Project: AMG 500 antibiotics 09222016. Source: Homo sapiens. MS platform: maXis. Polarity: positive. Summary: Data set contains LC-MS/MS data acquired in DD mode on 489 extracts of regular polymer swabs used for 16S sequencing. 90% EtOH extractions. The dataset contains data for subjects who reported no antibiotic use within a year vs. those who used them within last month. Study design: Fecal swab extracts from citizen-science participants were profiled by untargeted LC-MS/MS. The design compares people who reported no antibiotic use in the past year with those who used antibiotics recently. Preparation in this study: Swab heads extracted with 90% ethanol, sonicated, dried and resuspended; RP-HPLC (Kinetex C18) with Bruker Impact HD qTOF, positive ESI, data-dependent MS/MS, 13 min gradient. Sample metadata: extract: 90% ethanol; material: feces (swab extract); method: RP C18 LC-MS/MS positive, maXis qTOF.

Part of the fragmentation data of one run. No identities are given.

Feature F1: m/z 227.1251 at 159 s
227.1257 100
204.9652 53
107.0869 20
131.0914 20
144.0649 16
182.9509 15
159.9659 14
180.0742 11
197.0709 10
205.0172 10
173.0260 7
209.1097 5
163.9376 5

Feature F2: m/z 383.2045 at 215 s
383.2013 100
97.0997 13
95.0823 8
163.1097 7
125.0960 7
324.1666 7
85.0656 7
188.1520 7
345.1651 7
185.1122 6
293.2038 6
107.0856 6
318.2155 6
137.0908 6
241.0999 6
111.1143 6
249.1579 6
267.2162 6
381.2249 6
200.1487 6
265.1646 6
195.1396 5
301.2510 5
347.2231 5
381.1434 5
143.1058 5
309.2090 5
243.1598 5
323.1919 5
263.1646 4
240.9855 4
317.1552 4
381.0930 4
322.2668 4
164.9750 4
207.1202 4

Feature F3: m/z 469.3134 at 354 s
469.3134 100
89.0607 2
95.0838 1
133.0855 1
311.2862 1
231.0835 1
289.2943 1
187.0614 1
467.2488 1
290.2888 1
121.1036 1
267.2649 1
109.0981 1
466.3103 1
173.0774 1
251.1469 1

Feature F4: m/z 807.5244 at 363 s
805.5277 100
807.5239 76
747.5214 8
311.2935 8

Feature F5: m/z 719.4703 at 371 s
719.4699 100
717.4780 88
659.4659 7
311.2941 5

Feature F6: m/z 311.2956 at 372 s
311.2982 100
309.2803 15
95.0862 13
265.2528 13
181.1676 9
109.0999 9
149.1285 9
247.2113 9
111.0777 8
85.0630 8
309.3159 7
81.0707 7
97.1021 7
96.0870 6
185.1406 5
249.1037 5
135.0948 5
225.1319 5

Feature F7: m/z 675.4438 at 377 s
675.4471 100
673.4479 39
615.4460 3
87.0443 2
117.0902 2
407.1797 2
81.0304 1
275.1023 1

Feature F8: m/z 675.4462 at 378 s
675.4470 100
673.4492 54
117.0900 3
557.3859 3
615.4425 2
175.1347 2
173.1530 2
673.5514 2
107.0831 2

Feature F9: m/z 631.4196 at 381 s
631.4188 100
629.4213 48
571.4241 4
212.2409 2
311.2914 2
261.1276 2
629.5079 2

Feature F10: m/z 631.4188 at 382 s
631.4196 100
629.4229 34
571.4196 2
81.0709 2
568.4227 2
200.0898 1
414.2475 1
95.0880 1
167.0368 1
521.9354 1
138.0584 1
235.1346 1
241.2013 1
627.8852 1

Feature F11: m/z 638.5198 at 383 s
311.2919 100
638.5218 79
312.2948 18
593.4620 7
133.0845 6
443.3765 6
87.0432 6
237.0792 4
89.0596 4
313.3046 4
635.4154 4
117.0901 4
175.1461 3
131.0662 3

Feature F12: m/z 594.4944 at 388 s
311.2943 100
594.4937 85
312.2964 24
549.4379 11
133.0869 7
550.4405 5
89.0581 4
591.3934 4

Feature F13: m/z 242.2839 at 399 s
242.2861 100
146.0961 14

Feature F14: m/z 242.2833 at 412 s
242.2833 100
240.7059 4

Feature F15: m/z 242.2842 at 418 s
242.2848 100
242.2559 10

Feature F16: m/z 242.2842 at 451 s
242.2863 100
93.0657 12
99.9625 4

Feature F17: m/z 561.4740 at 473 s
367.3571 100
368.3573 20
124.0869 12
81.0709 4
559.3842 4
559.4763 3

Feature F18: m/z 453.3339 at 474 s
453.3326 100
187.0381 93
98.9835 51
188.0395 15
451.4007 10
358.2600 10
205.0497 8
435.3665 7
81.0711 7
127.0772 7
79.0563 6
141.1288 6
285.2176 6
436.4034 6
434.3863 5
188.0889 5
207.2050 5
433.3362 5
451.3580 5
228.0680 4
269.1913 4
438.3348 4
436.2547 4
185.0967 3
432.3939 3

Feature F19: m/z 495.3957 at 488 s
98.9840 100
495.4006 10
116.9946 10
453.3307 9
236.2405 4
264.2654 4
187.0367 4
267.1727 4
435.3587 3

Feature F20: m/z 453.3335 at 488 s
453.3325 100
187.0353 86
98.9834 26
205.0463 5
451.3872 4
259.1544 4
115.0561 3
132.1141 3
179.1749 3
282.2896 3
85.1033 3
189.0373 3
95.0854 3
123.1235 3
187.0068 3
188.0364 3
437.4307 3

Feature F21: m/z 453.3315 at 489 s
453.3323 100
187.0362 98
98.9847 18
188.0408 11
205.0462 10
451.3835 4

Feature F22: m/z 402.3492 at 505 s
402.3483 100
137.0580 47
177.0904 33
136.0521 18
138.0675 15
163.0724 8
400.3639 7
108.0581 6
150.0737 6
121.0653 5
191.1087 4
124.0508 4
98.1044 3
354.2910 3
149.0961 2
81.0714 2
91.0537 2
123.0426 2
230.1044 2
83.0832 2
140.0705 2
111.0781 2
145.0979 2
153.0888 2
109.0659 2
135.0809 2
99.0539 2
107.0726 2
101.0941 2
161.0575 2
139.0688 2
192.1044 2
111.1132 2
178.0940 1

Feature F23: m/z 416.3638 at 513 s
416.3635 100
151.0759 85
150.0650 17
152.0806 14
414.3788 14
191.1046 13
123.0799 8
107.0489 6
162.0666 5
165.0940 4
91.0481 4
122.0731 4
108.0561 3
135.0793 3
95.0839 3
177.0923 3
152.0531 3
81.0710 3
97.0989 3
305.2578 3

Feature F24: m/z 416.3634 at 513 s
416.3645 100
151.0751 88
150.0674 23
191.1052 22
152.0804 12
414.3888 8
177.0889 7
122.0733 7
149.0943 4
186.1074 3
81.0703 3

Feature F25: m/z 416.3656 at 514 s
416.3653 100
151.0752 55
191.1083 13
150.0669 9
152.0823 8
177.0920 5
205.1220 5
414.3867 4
123.0825 3
111.1186 3
122.0745 3
165.0903 3
95.0868 2
189.0925 2
149.0958 2
164.0815 2
85.9020 2
219.1481 2

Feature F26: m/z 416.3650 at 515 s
416.3661 100
151.0753 77
414.3865 18
191.1067 17
123.0795 12
152.0810 11
150.0684 10
149.0986 7
135.0803 7
159.0813 5
122.0724 5
192.1149 4
174.0665 4
81.0699 3
183.1185 3
414.3384 3
135.1221 3
163.0786 3
190.1289 3
192.0933 3
171.0909 3
121.0640 3
236.2153 3
374.3291 3
147.1000 3
164.0865 2
258.1445 2
133.0836 2

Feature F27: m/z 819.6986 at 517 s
385.3467 100
98.9845 70
386.3462 27
435.3582 18
97.0653 10
109.0647 10
267.1697 9
283.2643 7
436.3638 6
116.9951 6
367.3341 4
311.2926 4
159.1154 4

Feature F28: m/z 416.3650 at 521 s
416.3647 100
151.0756 55
191.1069 11
150.0677 9
123.0806 5
152.0797 5
177.0904 5
205.1224 3
122.0722 3
414.3820 3
135.0812 2

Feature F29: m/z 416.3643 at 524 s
416.3643 100
151.0751 63
191.1071 14
150.0672 9
152.0804 7
177.0908 7
123.0804 5
122.0721 3
205.1210 2

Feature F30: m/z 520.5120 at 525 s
264.2686 100
520.5090 17
265.2719 12
98.9840 9
282.2778 7
82.0674 5
266.2756 4
165.0886 3
283.2792 3
253.2746 3
252.2607 3
237.2392 3
